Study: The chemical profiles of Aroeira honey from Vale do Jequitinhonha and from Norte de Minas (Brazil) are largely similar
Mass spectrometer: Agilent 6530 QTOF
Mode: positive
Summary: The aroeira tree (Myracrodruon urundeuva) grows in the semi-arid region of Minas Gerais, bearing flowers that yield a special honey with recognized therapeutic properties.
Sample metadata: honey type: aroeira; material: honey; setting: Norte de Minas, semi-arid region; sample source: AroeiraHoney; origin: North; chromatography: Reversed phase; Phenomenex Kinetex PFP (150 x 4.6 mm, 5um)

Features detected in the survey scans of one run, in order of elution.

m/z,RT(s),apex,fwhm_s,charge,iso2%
126.965,547,9.8e2,7,-,-
366.117,548,2.3e3,4,-,-
120.081,548,2.0e3,8,-,-
357.116,548,3.4e3,6,1,-
109.069,548,1.8e3,5,-,-
149.057,548,1.7e3,7,-,-
343.135,548,1.5e3,8,-,-
138.964,548,1.2e3,16,-,-
407.182,548,1.0e3,8,-,-
349.105,548,1.0e3,7,-,-
455.155,549,3.0e3,4,1,-
364.167,549,1.4e3,9,-,-
349.098,549,1.4e3,3,-,-
429.167,549,1.2e3,4,-,-
377.086,549,1.2e3,3,-,-
170.097,549,2.0e3,2,-,-
118.916,549,1.9e3,4,-,-
309.127,549,1.6e3,6,-,-
133.100,549,1.4e3,4,-,-
108.080,549,1.4e3,11,-,-
379.147,549,1.1e3,9,-,-
104.108,549,9.9e2,8,-,-
235.063,549,9.8e2,4,-,-
176.987,550,2.7e3,4,-,-
377.140,550,1.5e3,6,-,-
347.087,550,1.4e3,15,-,-
249.093,550,2.4e3,5,-,-
123.116,550,1.5e3,7,-,-
449.194,550,1.4e3,5,-,-
273.178,550,1.4e3,7,-,-
223.098,550,1.3e3,5,-,-
216.125,550,1.2e3,11,-,-
223.063,550,1.1e3,33,-,-
107.049,550,9.8e2,9,-,-
121.030,551,3.7e3,7,-,-
399.258,551,2.0e3,4,-,-
123.099,551,1.8e3,16,-,-
365.129,551,1.7e3,2,-,-
221.082,551,1.4e3,6,-,-
307.073,551,1.1e3,4,-,-
240.115,551,1.0e3,4,-,-
382.116,551,1.0e3,3,-,-
141.034,551,9.8e2,4,-,-
255.091,551,3.2e3,5,-,-
109.102,551,3.1e3,6,-,-
321.095,551,3.0e3,4,1,-
381.118,551,2.8e3,5,-,-
383.298,551,2.8e3,5,-,-
387.171,551,2.7e3,5,-,-
239.114,551,2.7e3,4,-,-
280.157,551,2.5e3,6,-,-
143.002,551,1.9e3,7,-,-
349.150,551,1.6e3,3,-,-
323.033,551,1.5e3,4,-,-
111.012,551,1.5e3,7,-,-
393.121,551,1.5e3,5,-,-
225.056,551,1.4e3,4,-,-
191.075,551,1.4e3,3,-,-
561.113,551,1.1e3,3,-,-
389.176,551,1.0e3,4,-,-
325.072,552,4.1e3,3,-,-
467.190,552,4.0e3,3,1,58
127.007,552,4.0e3,4,-,-
513.213,552,3.9e3,3,1,-
321.032,552,2.6e3,4,-,-
455.212,552,2.4e3,2,-,-
181.106,552,2.3e3,3,-,-
279.046,552,2.1e3,5,-,-
371.187,552,2.1e3,5,-,-
253.053,552,2.0e3,4,-,-
541.225,552,1.9e3,4,1,-
553.270,552,1.7e3,3,-,-
261.040,552,1.7e3,5,-,-
478.233,552,1.7e3,3,-,-
199.118,552,1.7e3,3,-,-
248.095,552,1.6e3,7,-,-
439.233,552,1.5e3,4,-,-
234.150,552,1.3e3,11,-,-
281.046,552,1.2e3,3,-,-
361.135,552,1.2e3,3,-,-
124.992,552,1.1e3,15,-,-
243.025,552,2.1e3,5,-,-
323.029,552,2.0e3,4,-,-
111.081,552,2.0e3,5,-,-
241.108,552,1.5e3,5,-,-
245.137,552,1.5e3,7,-,-
431.207,552,1.4e3,3,-,-
315.159,552,1.2e3,8,-,-
122.970,552,1.0e3,7,-,-
128.072,553,1.5e3,8,-,-
141.038,554,1.4e3,10,-,-
308.132,554,1.8e3,6,-,-
146.094,554,1.7e3,4,-,-
303.108,554,1.2e3,4,-,-
214.156,555,2.2e3,3,-,-
147.057,555,2.1e3,5,-,-
318.108,555,1.7e3,3,-,-
303.138,555,1.4e3,8,-,-
267.064,555,1.4e3,12,-,-
258.114,555,1.3e3,4,-,-
128.144,555,1.2e3,21,-,-
137.966,555,1.1e3,5,-,-
345.149,556,3.0e3,10,1,-
127.075,556,2.0e3,7,-,-
276.161,556,1.3e3,5,-,-
313.120,556,1.3e3,7,-,-
279.161,556,1.3e3,10,-,-
179.071,556,1.2e3,4,-,-
362.195,556,2.1e3,4,-,-
267.113,556,1.1e3,4,-,-
153.091,556,1.0e3,11,-,-
286.127,557,2.0e3,4,-,-
362.200,557,1.9e3,5,-,-
441.802,557,1.5e3,38,-,-
183.033,557,1.4e3,5,-,-
261.130,557,1.4e3,6,-,-
333.148,557,1.2e3,2,-,-
255.111,557,1.1e3,4,-,-
120.954,557,1.1e3,12,-,-
319.173,557,2.5e3,6,-,-
257.100,557,1.9e3,3,-,-
411.164,557,1.9e3,6,-,-
207.092,557,1.2e3,3,-,-
264.123,557,1.1e3,11,-,-
162.112,557,1.1e3,5,-,-
215.082,558,2.8e3,5,-,-
271.085,558,1.8e3,5,-,-
336.111,558,1.8e3,4,-,-
123.082,558,1.2e3,12,-,-
169.077,558,1.8e3,8,-,-
336.106,558,1.4e3,5,-,-
473.828,558,1.0e3,8,-,-
347.084,559,1.9e3,13,-,-
315.153,559,1.4e3,4,-,-
261.124,559,1.0e3,6,-,-
152.903,559,9.8e2,21,-,-
132.081,559,2.3e3,5,-,-
265.142,559,2.1e3,4,-,-
161.061,560,1.5e3,8,-,-
188.071,560,3.7e3,9,1,-
143.073,560,1.6e3,3,-,-
337.091,560,1.6e3,6,-,-
130.064,560,1.4e3,5,-,-
389.178,561,3.2e3,5,1,-
153.028,561,2.2e3,6,-,-
387.162,561,1.7e3,5,-,-
109.070,561,1.2e3,4,-,-
265.003,561,3.8e3,5,-,-
251.014,561,2.5e3,5,-,-
217.100,561,2.0e3,4,-,-
147.983,561,1.4e3,5,-,-
439.157,561,1.4e3,3,-,-
385.052,561,1.3e3,3,-,-
105.042,561,1.2e3,4,-,-
108.057,561,1.1e3,3,-,-
207.138,561,1.0e3,7,-,-
191.002,562,3.1e3,5,-,-
249.025,562,2.5e3,4,-,-
425.180,562,2.1e3,3,-,-
483.149,562,2.0e3,4,1,-
421.021,562,1.7e3,5,-,-
204.011,562,1.6e3,5,-,-
130.067,562,1.3e3,7,-,-
317.113,562,1.0e3,9,-,-
207.032,562,1.0e3,16,-,-
425.214,562,1.0e3,3,-,-
419.315,562,9.9e2,15,-,-
403.157,562,3.0e3,8,-,-
334.113,562,2.0e3,3,-,-
149.061,562,1.7e3,14,-,-
123.043,562,1.6e3,5,-,-
244.046,562,1.5e3,5,-,-
275.996,562,1.5e3,4,-,-
351.133,562,1.4e3,4,-,-
369.150,562,1.2e3,8,-,-
305.156,562,1.1e3,21,-,-
107.050,563,3.0e3,6,-,-
379.101,563,2.0e3,4,-,-
111.045,563,1.5e3,43,-,-
548.202,563,1.3e3,5,-,-
105.045,563,1.1e3,4,-,-
155.153,563,1.0e3,7,-,-
286.203,563,2.8e3,5,-,-
463.173,563,1.1e3,14,-,-
273.125,564,3.4e3,7,1,-
263.128,564,2.3e3,7,-,-
450.234,564,1.1e3,7,-,-
317.157,564,4.0e3,5,-,-
409.185,564,3.7e3,6,-,-
304.191,564,2.4e3,5,-,-
373.183,564,1.9e3,7,-,-
158.996,564,1.1e3,13,-,-
226.123,565,3.1e3,4,-,-
275.140,565,2.2e3,9,-,-
261.128,565,1.7e3,9,-,-
168.081,565,1.4e3,3,-,-
349.099,565,1.4e3,14,-,-
139.075,565,1.4e3,21,-,-
216.127,565,1.3e3,12,-,-
126.969,565,1.3e3,5,-,-
